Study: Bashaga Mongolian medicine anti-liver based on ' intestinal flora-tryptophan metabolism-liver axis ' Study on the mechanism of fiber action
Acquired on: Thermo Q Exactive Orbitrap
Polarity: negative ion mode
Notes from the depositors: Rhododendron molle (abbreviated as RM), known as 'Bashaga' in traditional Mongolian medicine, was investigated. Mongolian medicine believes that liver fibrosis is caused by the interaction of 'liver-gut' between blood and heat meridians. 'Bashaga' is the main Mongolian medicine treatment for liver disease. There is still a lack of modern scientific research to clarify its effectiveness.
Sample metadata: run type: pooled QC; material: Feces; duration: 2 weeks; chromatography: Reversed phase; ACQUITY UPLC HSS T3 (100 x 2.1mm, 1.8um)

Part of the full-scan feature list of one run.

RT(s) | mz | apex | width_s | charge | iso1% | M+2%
333 | 569.1798 | 2.7e5 | 11 | - | - | -
333 | 552.1892 | 2.6e5 | 15 | 1 | 38 | -
333 | 465.2975 | 2.2e5 | 9 | - | - | -
333 | 550.1112 | 2.0e5 | 13 | - | - | -
333 | 552.1083 | 1.8e5 | 19 | - | - | -
333 | 361.1633 | 1.4e5 | 6 | - | - | -
333 | 146.9602 | 1.3e5 | 164 | - | - | -
333 | 251.2013 | 1.1e5 | 6 | - | - | -
333 | 401.2807 | 9.9e4 | 9 | - | - | -
333 | 525.2879 | 9.0e4 | 15 | - | - | -
333 | 529.2417 | 8.5e4 | 9 | - | - | -
333 | 542.2345 | 7.6e4 | 6 | - | - | -
333 | 525.2469 | 6.9e4 | 13 | - | - | -
333 | 190.0138 | 6.9e4 | 24 | - | - | -
333 | 363.2180 | 6.6e4 | 6 | - | - | -
335 | 449.3273 | 5.7e5 | 26 | 1 | 33 | -
335 | 463.3430 | 2.2e5 | 24 | 1 | 34 | -
335 | 578.1815 | 1.7e5 | 11 | - | - | -
335 | 365.2331 | 1.5e5 | 9 | - | - | -
335 | 603.1873 | 1.4e5 | 13 | - | - | -
335 | 542.1611 | 1.2e5 | 9 | - | - | -
335 | 519.2272 | 1.1e5 | 9 | - | - | -
335 | 525.1714 | 1.0e5 | 9 | - | - | -
335 | 533.2042 | 8.7e4 | 15 | - | - | -
335 | 620.1769 | 7.9e4 | 9 | - | - | -
335 | 475.3434 | 7.8e4 | 19 | - | - | -
335 | 477.3583 | 7.5e4 | 11 | - | - | -
335 | 340.2033 | 7.3e4 | 13 | - | - | -
335 | 698.1196 | 5.4e4 | 9 | - | - | -
338 | 513.3434 | 1.2e5 | 15 | - | - | -
338 | 455.2809 | 6.8e4 | 22 | - | - | -
338 | 715.1101 | 6.6e4 | 9 | - | - | -
338 | 349.2021 | 6.4e4 | 13 | - | - | -
338 | 401.2359 | 5.4e4 | 6 | - | - | -
338 | 405.1947 | 5.3e4 | 13 | - | - | -
338 | 146.0236 | 5.2e4 | 54 | - | - | -
340 | 387.2541 | 4.0e5 | 9 | - | - | -
340 | 465.3219 | 3.1e5 | 9 | - | - | -
340 | 361.2055 | 1.9e5 | 17 | - | - | -
340 | 349.2383 | 1.5e5 | 9 | - | - | -
340 | 386.2913 | 1.2e5 | 13 | - | - | -
340 | 529.2835 | 8.8e4 | 26 | - | - | -
340 | 381.2266 | 6.9e4 | 6 | - | - | -
340 | 478.3256 | 4.2e4 | 15 | - | - | -
342 | 485.3272 | 5.8e5 | 15 | 1 | 38 | -
342 | 371.1533 | 3.3e5 | 9 | - | - | -
342 | 363.2541 | 2.2e5 | 6 | - | - | -
342 | 339.1998 | 2.2e5 | 131 | - | - | -
342 | 643.3236 | 1.2e5 | 13 | - | - | -
342 | 419.2918 | 9.3e4 | 19 | - | - | -
342 | 207.1384 | 7.9e4 | 9 | - | - | -
342 | 498.3516 | 6.5e4 | 19 | - | - | -
342 | 583.1972 | 6.1e4 | 15 | - | - | -
342 | 492.3416 | 5.9e4 | 26 | - | - | -
342 | 501.2868 | 5.3e4 | 24 | - | - | -
342 | 287.7986 | 5.0e4 | 11 | - | - | -
344 | 748.3883 | 5.6e5 | 6 | - | - | -
344 | 495.2785 | 3.2e5 | 13 | 1 | 30 | -
344 | 539.3046 | 2.9e5 | 13 | 1 | 29 | -
344 | 383.2417 | 2.2e5 | 15 | - | - | -
344 | 293.2123 | 1.9e5 | 13 | - | - | -
344 | 369.1734 | 1.9e5 | 15 | - | - | -
344 | 415.1786 | 1.2e5 | 11 | - | - | -
344 | 537.2160 | 1.1e5 | 13 | - | - | -
344 | 432.1687 | 9.3e4 | 11 | - | - | -
344 | 404.1420 | 9.0e4 | 11 | - | - | -
344 | 460.2770 | 8.5e4 | 11 | - | - | -
344 | 551.2611 | 7.9e4 | 13 | - | - | -
344 | 325.1657 | 7.3e4 | 26 | - | - | -
344 | 549.2888 | 4.9e4 | 9 | - | - | -
344 | 471.2758 | 4.4e4 | 13 | - | - | -
344 | 411.2751 | 4.2e4 | 26 | - | - | -
344 | 355.2128 | 4.0e4 | 11 | - | - | -
346 | 215.8801 | 1.5e5 | 168 | - | - | -
346 | 351.1846 | 1.1e5 | 15 | - | - | -
346 | 281.1758 | 7.5e4 | 26 | - | - | -
346 | 342.8439 | 7.3e4 | 30 | - | - | -
346 | 216.8840 | 5.0e4 | 43 | - | - | -
346 | 568.2503 | 4.4e4 | 22 | - | - | -
346 | 319.1914 | 4.1e4 | 15 | - | - | -
346 | 231.9434 | 3.8e4 | 17 | - | - | -
346 | 449.2674 | 3.7e4 | 60 | - | - | -
346 | 341.1967 | 3.4e4 | 11 | - | - | -
348 | 505.3537 | 3.3e5 | 11 | 1 | 30 | -
348 | 193.9100 | 3.2e5 | 84 | - | - | -
348 | 242.8997 | 1.7e5 | 130 | - | - | -
348 | 372.1664 | 8.6e4 | 9 | - | - | -
348 | 629.3305 | 7.9e4 | 17 | - | - | -
351 | 459.2731 | 4.0e5 | 13 | - | - | -
351 | 491.2102 | 3.8e5 | 13 | 1 | 29 | -
351 | 541.3150 | 3.5e5 | 9 | - | - | -
351 | 487.1737 | 3.2e5 | 9 | - | - | -
351 | 598.1922 | 3.2e5 | 9 | - | - | -
351 | 600.1877 | 2.4e5 | 7 | - | - | -
351 | 317.2600 | 1.9e5 | 13 | - | - | -
351 | 120.8976 | 1.7e5 | 162 | - | - | -
351 | 621.4004 | 1.6e5 | 9 | - | - | -
351 | 427.2616 | 1.6e5 | 6 | - | - | -
351 | 552.1269 | 1.6e5 | 9 | - | - | -
351 | 166.8908 | 1.5e5 | 190 | - | - | -
351 | 671.3496 | 1.5e5 | 9 | - | - | -
351 | 211.1333 | 1.4e5 | 19 | - | - | -
351 | 531.3004 | 1.4e5 | 9 | - | - | -
351 | 534.1917 | 1.4e5 | 11 | - | - | -
351 | 345.2102 | 1.3e5 | 9 | - | - | -
351 | 784.5813 | 1.1e5 | 6 | - | - | -
351 | 448.3149 | 7.9e4 | 15 | - | - | -
351 | 743.3330 | 7.7e4 | 7 | - | - | -
351 | 357.2647 | 6.8e4 | 24 | - | - | -
351 | 637.1398 | 6.6e4 | 9 | - | - | -
351 | 537.3793 | 6.2e4 | 37 | - | - | -
351 | 569.3137 | 5.6e4 | 15 | - | - | -
351 | 105.9591 | 5.5e4 | 21 | - | - | -
351 | 507.2961 | 5.0e4 | 28 | - | - | -
351 | 617.2394 | 4.8e4 | 13 | - | - | -
353 | 492.2342 | 6.0e5 | 11 | - | - | -
353 | 427.1794 | 4.3e5 | 9 | - | - | -
353 | 509.2243 | 4.3e5 | 11 | - | - | -
353 | 468.2730 | 3.3e5 | 11 | 1 | 23 | -
353 | 287.2228 | 2.4e5 | 11 | - | - | -
353 | 417.2285 | 2.1e5 | 13 | 1 | 27 | -
353 | 462.2687 | 1.8e5 | 24 | 1 | 42 | -
353 | 196.9059 | 1.3e5 | 82 | - | - | -
353 | 693.4220 | 1.2e5 | 9 | - | - | -
353 | 227.2003 | 1.1e5 | 6 | - | - | -
355 | 524.1718 | 5.0e5 | 9 | 1 | 28 | -
355 | 543.3359 | 1.2e5 | 13 | - | - | -
355 | 407.2801 | 1.1e5 | 9 | - | - | -
355 | 390.2735 | 1.0e5 | 11 | - | - | -
355 | 480.2238 | 7.0e4 | 9 | - | - | -
355 | 453.2860 | 6.3e4 | 9 | - | - | -
355 | 483.3106 | 6.0e4 | 11 | - | - | -
355 | 365.2331 | 5.5e4 | 9 | - | - | -
355 | 257.2120 | 3.8e4 | 63 | - | - | -
357 | 377.2696 | 3.3e5 | 6 | - | - | -
357 | 389.2004 | 1.8e5 | 11 | - | - | -
357 | 455.3169 | 1.3e5 | 9 | - | - | -
357 | 501.3223 | 1.3e5 | 13 | - | - | -
357 | 480.3782 | 4.3e4 | 15 | - | - | -
357 | 507.2770 | 3.7e4 | 15 | - | - | -
357 | 337.2386 | 3.5e4 | 43 | - | - | -
357 | 249.8917 | 3.3e4 | 21 | - | - | -
359 | 103.9189 | 5.5e5 | 84 | - | - | -
359 | 512.2990 | 3.7e5 | 6 | - | - | -
359 | 461.3277 | 2.5e5 | 24 | 1 | 29 | -
359 | 535.1997 | 2.0e5 | 9 | - | - | -
359 | 521.3486 | 1.7e5 | 11 | 1 | 41 | -
359 | 437.2393 | 1.3e5 | 9 | - | - | -
359 | 320.8862 | 1.0e5 | 82 | - | - | -
359 | 333.2071 | 9.3e4 | 11 | - | - | -
359 | 188.9323 | 8.6e4 | 62 | - | - | -
359 | 479.3742 | 7.8e4 | 26 | - | - | -
359 | 325.8538 | 7.3e4 | 52 | - | - | -
359 | 169.8866 | 7.1e4 | 24 | - | - | -
359 | 258.9158 | 6.0e4 | 52 | - | - | -
359 | 295.1913 | 5.4e4 | 9 | - | - | -
359 | 465.2317 | 5.1e4 | 15 | - | - | -
359 | 351.2177 | 5.0e4 | 9 | - | - | -
361 | 149.9121 | 5.7e5 | 84 | - | - | -
361 | 436.2468 | 5.2e5 | 9 | 1 | 18 | -
361 | 102.9474 | 4.1e5 | 114 | - | - | -
361 | 507.3323 | 2.8e5 | 11 | 1 | 39 | -
361 | 343.2850 | 1.6e5 | 6 | - | - | -
361 | 626.3327 | 1.6e5 | 9 | - | - | -
361 | 489.3223 | 1.5e5 | 15 | - | - | -
361 | 499.3081 | 1.4e5 | 19 | - | - | -
361 | 643.3233 | 1.4e5 | 15 | - | - | -
361 | 368.2804 | 1.3e5 | 9 | - | - | -
361 | 262.8583 | 6.9e4 | 26 | - | - | -
361 | 111.0187 | 6.0e4 | 43 | - | - | -
361 | 541.3747 | 5.7e4 | 6 | - | - | -
361 | 147.9409 | 4.5e4 | 39 | - | - | -
361 | 538.2919 | 3.9e4 | 13 | - | - | -
363 | 407.3278 | 4.8e5 | 6 | - | - | -
363 | 209.9484 | 2.4e5 | 80 | - | - | -
363 | 265.2173 | 1.9e5 | 11 | - | - | -
363 | 474.2627 | 1.7e5 | 6 | - | - | -
363 | 281.1322 | 7.7e4 | 58 | - | - | -
363 | 211.9207 | 6.3e4 | 58 | - | - | -
363 | 241.9115 | 6.1e4 | 15 | - | - | -
363 | 551.2677 | 5.6e4 | 9 | - | - | -
363 | 223.2065 | 4.6e4 | 13 | - | - | -
363 | 229.9157 | 4.4e4 | 39 | - | - | -
363 | 214.8904 | 4.1e4 | 65 | - | - | -
363 | 353.2335 | 3.9e4 | 13 | - | - | -
363 | 252.9161 | 3.8e4 | 22 | - | - | -
363 | 209.0661 | 3.6e4 | 34 | - | - | -
363 | 299.8241 | 3.3e4 | 21 | - | - | -
366 | 469.2959 | 2.0e5 | 9 | - | - | -
366 | 283.1914 | 1.9e5 | 11 | - | - | -
366 | 523.2399 | 1.3e5 | 13 | - | - | -
366 | 241.2161 | 8.9e4 | 9 | - | - | -
366 | 659.3179 | 8.3e4 | 11 | - | - | -
366 | 527.3045 | 7.2e4 | 9 | - | - | -
366 | 527.2676 | 5.6e4 | 24 | - | - | -
366 | 337.8768 | 5.0e4 | 47 | - | - | -
366 | 275.9059 | 4.8e4 | 32 | - | - | -
366 | 147.9167 | 4.6e4 | 39 | - | - | -
366 | 383.1899 | 4.5e4 | 15 | - | - | -
366 | 138.9057 | 4.3e4 | 47 | - | - | -
366 | 248.9216 | 4.3e4 | 41 | - | - | -
366 | 288.1221 | 4.2e4 | 15 | - | - | -
366 | 413.2544 | 3.9e4 | 13 | - | - | -
366 | 465.2856 | 3.6e4 | 56 | - | - | -
366 | 187.9280 | 3.4e4 | 17 | - | - | -
368 | 562.3152 | 3.3e5 | 11 | 1 | 35 | -
368 | 523.3098 | 3.0e5 | 9 | - | - | -
368 | 388.3069 | 2.6e5 | 11 | - | - | -
368 | 509.2887 | 2.4e5 | 22 | 1 | 32 | -
368 | 363.2179 | 1.8e5 | 6 | - | - | -
368 | 154.0626 | 1.3e5 | 6 | - | - | -
368 | 411.1474 | 1.1e5 | 13 | - | - | -
368 | 249.1131 | 1.1e5 | 9 | - | - | -
368 | 379.2105 | 1.0e5 | 11 | - | - | -
368 | 511.2733 | 8.2e4 | 26 | - | - | -
368 | 148.9177 | 5.2e4 | 15 | - | - | -
368 | 226.9086 | 4.7e4 | 19 | - | - | -
368 | 490.3253 | 4.2e4 | 28 | - | - | -
370 | 387.2541 | 4.9e5 | 9 | 1 | 27 | -
370 | 433.2594 | 3.5e5 | 9 | 1 | 27 | -
370 | 475.3442 | 1.3e5 | 19 | 1 | 38 | -
370 | 405.2315 | 1.1e5 | 9 | - | - | -
370 | 533.1842 | 9.0e4 | 7 | - | - | -
370 | 339.2539 | 5.8e4 | 13 | - | - | -
370 | 447.2751 | 4.4e4 | 13 | - | - | -
370 | 145.9297 | 4.4e4 | 39 | - | - | -
370 | 211.9461 | 4.2e4 | 11 | - | - | -
370 | 209.8332 | 4.0e4 | 30 | - | - | -
370 | 721.4276 | 3.5e4 | 15 | - | - | -
370 | 482.7885 | 3.4e4 | 11 | - | - | -
370 | 478.3259 | 3.2e4 | 22 | - | - | -
372 | 247.8922 | 1.4e5 | 71 | - | - | -
372 | 939.4947 | 1.1e5 | 13 | 1 | 32 | -
372 | 409.2357 | 5.3e4 | 17 | - | - | -
372 | 375.2197 | 4.1e4 | 13 | - | - | -
372 | 225.8970 | 3.4e4 | 19 | - | - | -
372 | 285.2075 | 3.2e4 | 15 | - | - | -
374 | 331.1915 | 1.9e5 | 15 | - | - | -
374 | 433.3323 | 1.7e5 | 7 | - | - | -
374 | 377.2100 | 1.6e5 | 9 | - | - | -
374 | 314.8175 | 1.0e5 | 63 | - | - | -
374 | 510.3263 | 6.4e4 | 9 | - | - | -
374 | 389.3105 | 5.9e4 | 9 | - | - | -
374 | 419.2441 | 5.7e4 | 9 | - | - | -
374 | 161.8489 | 5.0e4 | 39 | - | - | -
374 | 259.8777 | 4.8e4 | 11 | - | - | -
374 | 456.1452 | 4.7e4 | 11 | - | - | -
374 | 246.8641 | 4.2e4 | 45 | - | - | -
374 | 177.8440 | 4.2e4 | 19 | - | - | -
374 | 334.8636 | 4.1e4 | 35 | - | - | -
374 | 163.9125 | 3.9e4 | 17 | - | - | -
374 | 278.8530 | 3.4e4 | 52 | - | - | -
376 | 621.4008 | 3.9e5 | 13 | - | - | -
376 | 447.3118 | 3.1e5 | 11 | 1 | 29 | -
376 | 408.2521 | 2.6e5 | 9 | 1 | 32 | -
376 | 459.3119 | 2.5e5 | 26 | 1 | 31 | -
376 | 468.2367 | 2.2e5 | 9 | - | - | -
376 | 215.1647 | 2.1e5 | 11 | - | - | -
376 | 503.3379 | 2.0e5 | 11 | 1 | 39 | -
376 | 413.1632 | 1.6e5 | 9 | - | - | -
376 | 381.2257 | 1.2e5 | 19 | - | - | -
376 | 620.1700 | 8.0e4 | 11 | - | - | -
376 | 438.1033 | 7.0e4 | 15 | - | - | -
376 | 430.1531 | 5.1e4 | 9 | - | - | -
376 | 311.1687 | 5.1e4 | 80 | - | - | -
376 | 191.9313 | 4.2e4 | 28 | - | - | -
376 | 352.8536 | 4.2e4 | 30 | - | - | -
376 | 339.2174 | 4.1e4 | 11 | - | - | -
376 | 472.8334 | 3.7e4 | 43 | - | - | -
376 | 467.2855 | 3.5e4 | 15 | - | - | -
379 | 455.3167 | 5.4e5 | 9 | 1 | 42 | -
379 | 484.3028 | 2.8e5 | 9 | 1 | 16 | -
379 | 309.2071 | 2.7e5 | 11 | - | - | -
379 | 287.2228 | 1.8e5 | 17 | - | - | -
379 | 341.2697 | 1.1e5 | 6 | - | - | -
379 | 129.9746 | 1.0e5 | 54 | - | - | -
379 | 463.3069 | 8.3e4 | 11 | - | - | -
379 | 395.2105 | 7.8e4 | 9 | - | - | -
379 | 147.9380 | 5.1e4 | 13 | - | - | -
379 | 129.0545 | 4.6e4 | 33 | - | - | -
381 | 877.5315 | 5.6e5 | 9 | - | - | -
381 | 455.2475 | 4.1e5 | 9 | 1 | 27 | 22
381 | 435.2751 | 1.9e5 | 15 | - | - | -
381 | 618.1733 | 1.8e5 | 13 | - | - | -
381 | 345.2104 | 1.7e5 | 13 | 1 | 15 | -
381 | 639.4473 | 1.6e5 | 84 | 1 | 48 | -
381 | 477.3581 | 1.5e5 | 15 | 1 | 47 | -
381 | 467.2469 | 1.2e5 | 9 | - | - | -
381 | 620.2505 | 1.1e5 | 13 | - | - | -
381 | 482.3275 | 1.1e5 | 11 | - | - | -
381 | 489.1947 | 1.0e5 | 11 | - | - | -
381 | 671.2485 | 9.9e4 | 11 | - | - | -
381 | 467.3006 | 8.5e4 | 19 | - | - | -
381 | 316.8148 | 6.3e4 | 17 | - | - | -
381 | 349.8669 | 5.9e4 | 28 | - | - | -
381 | 223.1335 | 5.1e4 | 15 | - | - | -
383 | 525.3202 | 5.1e5 | 11 | 1 | 33 | -
383 | 538.3144 | 3.6e5 | 11 | 1 | 26 | -
383 | 603.2623 | 3.5e5 | 13 | 1 | 36 | 20
383 | 723.3805 | 2.4e5 | 9 | - | - | -
383 | 469.2957 | 2.3e5 | 11 | - | - | -
383 | 537.3253 | 1.6e5 | 13 | - | - | -
383 | 266.1032 | 1.6e5 | 6 | - | - | -
383 | 899.5139 | 1.0e5 | 9 | - | - | -
383 | 389.2003 | 9.7e4 | 9 | - | - | -
383 | 403.2490 | 8.9e4 | 9 | - | - | -
383 | 307.1915 | 8.4e4 | 17 | - | - | -
383 | 635.4162 | 7.8e4 | 45 | - | - | -
383 | 591.2271 | 7.3e4 | 15 | - | - | -
383 | 489.2855 | 5.9e4 | 9 | - | - | -
383 | 578.1793 | 5.3e4 | 15 | - | - | -
383 | 535.2399 | 4.8e4 | 9 | - | - | -
385 | 759.4318 | 5.7e5 | 6 | - | - | -
385 | 383.3279 | 3.3e5 | 6 | - | - | -
385 | 622.1864 | 2.7e5 | 11 | 1 | 34 | -
385 | 507.3327 | 2.6e5 | 13 | 1 | 27 | -
385 | 620.1898 | 2.5e5 | 9 | - | - | -
385 | 411.2153 | 1.5e5 | 9 | - | - | -
385 | 425.2910 | 1.2e5 | 30 | 1 | 20 | -
385 | 449.2908 | 1.1e5 | 13 | - | - | -
385 | 191.1070 | 9.2e4 | 65 | - | - | -
385 | 539.3010 | 9.0e4 | 17 | - | - | -
385 | 176.0345 | 7.5e4 | 24 | - | - | -
385 | 550.1870 | 5.8e4 | 11 | - | - | -
385 | 325.1659 | 5.7e4 | 17 | - | - | -
385 | 530.1554 | 3.4e4 | 15 | - | - | -
387 | 641.4633 | 6.2e5 | 37 | 1 | 41 | -
387 | 584.2125 | 2.4e5 | 9 | 1 | 40 | 77
387 | 487.3429 | 2.2e5 | 17 | - | - | -
387 | 497.2942 | 2.2e5 | 30 | 1 | 26 | -
387 | 455.2810 | 1.8e5 | 9 | - | - | -
387 | 584.3209 | 1.6e5 | 9 | - | - | -
387 | 611.2310 | 1.3e5 | 11 | - | - | -
387 | 221.8419 | 1.1e5 | 63 | - | - | -
387 | 217.8651 | 8.9e4 | 11 | - | - | -
387 | 539.3587 | 8.3e4 | 67 | - | - | -
387 | 353.8488 | 8.1e4 | 22 | - | - | -
387 | 197.9096 | 7.0e4 | 50 | - | - | -
387 | 225.8968 | 4.9e4 | 11 | - | - | -
387 | 326.8300 | 4.8e4 | 45 | - | - | -
387 | 518.2500 | 4.6e4 | 9 | - | - | -
387 | 125.8978 | 4.2e4 | 43 | - | - | -
389 | 445.2964 | 2.3e5 | 13 | - | - | -
389 | 324.8461 | 2.1e5 | 73 | - | - | -
389 | 255.8220 | 2.1e5 | 78 | - | - | -
389 | 621.4005 | 2.0e5 | 9 | - | - | -
389 | 760.3870 | 1.3e5 | 6 | - | - | -
389 | 249.8487 | 1.3e5 | 22 | - | - | -
389 | 251.8458 | 8.6e4 | 17 | - | - | -
389 | 342.8442 | 7.7e4 | 13 | - | - | -
389 | 244.8966 | 6.6e4 | 28 | - | - | -
389 | 241.9106 | 5.8e4 | 13 | - | - | -
389 | 370.8392 | 5.3e4 | 22 | - | - | -
389 | 188.9121 | 4.3e4 | 39 | - | - | -
389 | 163.8460 | 4.3e4 | 17 | - | - | -
389 | 419.2804 | 3.6e4 | 37 | - | - | -
391 | 239.9033 | 6.0e5 | 86 | - | - | -
391 | 222.8294 | 4.4e5 | 69 | - | - | -
391 | 241.2164 | 4.1e5 | 11 | 1 | 16 | -
391 | 438.2309 | 4.0e5 | 17 | - | - | -
391 | 581.1693 | 2.9e5 | 11 | 1 | 32 | -
391 | 606.1739 | 2.6e5 | 11 | 1 | 23 | -
391 | 684.1173 | 1.9e5 | 11 | 1 | 17 | -
391 | 391.2163 | 1.9e5 | 11 | - | - | -
391 | 536.1922 | 1.5e5 | 9 | - | - | -
391 | 496.2213 | 1.4e5 | 11 | - | - | -
391 | 623.1643 | 1.1e5 | 15 | - | - | -
391 | 441.3004 | 1.1e5 | 6 | - | - | -
391 | 438.0172 | 8.0e4 | 13 | - | - | -
391 | 501.2583 | 7.4e4 | 15 | - | - | -
391 | 427.2847 | 6.5e4 | 15 | - | - | -
391 | 180.8302 | 4.1e4 | 17 | - | - | -
394 | 224.8264 | 4.5e5 | 58 | - | - | -
394 | 555.1770 | 3.5e5 | 9 | 1 | 21 | -
394 | 509.2957 | 3.5e5 | 13 | - | - | -
394 | 537.2894 | 2.9e5 | 9 | - | - | -
394 | 899.5142 | 2.8e5 | 6 | 1 | 49 | -
394 | 249.1493 | 2.5e5 | 6 | - | - | -
394 | 493.3541 | 2.0e5 | 13 | 1 | 45 | -
394 | 568.2191 | 1.7e5 | 11 | - | - | -
394 | 437.2907 | 1.6e5 | 13 | - | - | -
394 | 528.1579 | 1.5e5 | 11 | - | - | -
394 | 263.1652 | 1.5e5 | 9 | - | - | -
394 | 574.2375 | 1.5e5 | 9 | - | - | -
394 | 584.1921 | 1.3e5 | 6 | - | - | -
394 | 501.3219 | 1.1e5 | 9 | - | - | -
394 | 487.3071 | 1.1e5 | 11 | - | - | -
394 | 579.1903 | 1.1e5 | 15 | - | - | -
394 | 356.0471 | 1.1e5 | 22 | - | - | -
394 | 685.3650 | 9.1e4 | 17 | - | - | -
394 | 701.1072 | 8.0e4 | 11 | - | - | -
394 | 608.2177 | 7.6e4 | 11 | - | - | -
394 | 109.5655 | 7.5e4 | 6 | - | - | -
394 | 591.1538 | 6.7e4 | 13 | - | - | -
394 | 259.8162 | 6.4e4 | 22 | - | - | -
394 | 567.3892 | 6.4e4 | 13 | - | - | -
394 | 535.3638 | 6.2e4 | 26 | - | - | -
394 | 377.2001 | 6.1e4 | 15 | - | - | -
394 | 142.8674 | 5.9e4 | 19 | - | - | -
394 | 170.8700 | 5.7e4 | 32 | - | - | -
